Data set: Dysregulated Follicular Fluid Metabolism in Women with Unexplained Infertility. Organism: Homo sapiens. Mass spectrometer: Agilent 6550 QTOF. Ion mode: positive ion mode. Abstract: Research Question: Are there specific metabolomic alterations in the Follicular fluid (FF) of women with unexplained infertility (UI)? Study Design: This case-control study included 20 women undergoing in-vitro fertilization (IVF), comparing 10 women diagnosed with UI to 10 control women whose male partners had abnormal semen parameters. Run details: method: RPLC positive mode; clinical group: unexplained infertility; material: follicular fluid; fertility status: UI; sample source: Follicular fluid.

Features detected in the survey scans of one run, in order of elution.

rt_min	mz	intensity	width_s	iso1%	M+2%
6.53	376.9983	5.4e3	19	-	-
6.53	358.1942	5.4e3	27	-	-
6.53	436.2431	4.8e3	64	-	-
6.53	550.3355	4.3e3	13	-	-
6.53	378.2931	3.7e3	22	-	-
6.53	157.0980	3.3e3	98	-	-
6.53	129.0647	3.2e3	47	-	-
6.53	221.1135	2.8e3	56	-	-
6.53	175.1445	2.7e3	27	-	-
6.53	237.1575	2.4e3	25	-	-
6.57	123.0784	2.0e4	76	16	-
6.57	662.3504	1.5e4	13	-	-
6.57	287.1969	1.5e4	31	-	-
6.57	463.2959	1.2e4	25	32	-
6.57	474.3176	7.6e3	13	-	-
6.57	255.1675	4.9e3	34	-	-
6.57	667.3047	4.7e3	13	-	-
6.57	458.2884	4.6e3	22	-	-
6.57	386.2820	4.2e3	68	-	-
6.57	699.3957	4.2e3	22	-	-
6.57	428.2767	3.9e3	29	-	-
6.57	710.4068	3.7e3	20	-	-
6.57	622.2978	3.7e3	34	-	-
6.57	340.2463	3.6e3	38	-	-
6.57	350.2000	2.9e3	26	-	-
6.57	165.0865	2.7e3	74	-	-
6.57	360.2681	2.5e3	12	-	-
6.57	142.0745	2.5e3	37	-	-
6.57	373.1734	2.5e3	23	-	-
6.57	488.2967	2.3e3	21	-	-
6.57	143.0821	2.3e3	34	-	-
6.57	211.1642	2.2e3	20	-	-
6.57	197.1282	2.0e3	22	-	-
6.63	326.0815	1.6e4	21	18	32
6.63	200.1970	7.8e3	20	-	-
6.63	170.1872	5.7e3	16	-	-
6.63	350.1675	4.9e3	34	-	-
6.63	434.7741	4.7e3	41	60	-
6.63	293.1711	3.0e3	45	-	-
6.63	182.1507	2.6e3	25	-	-
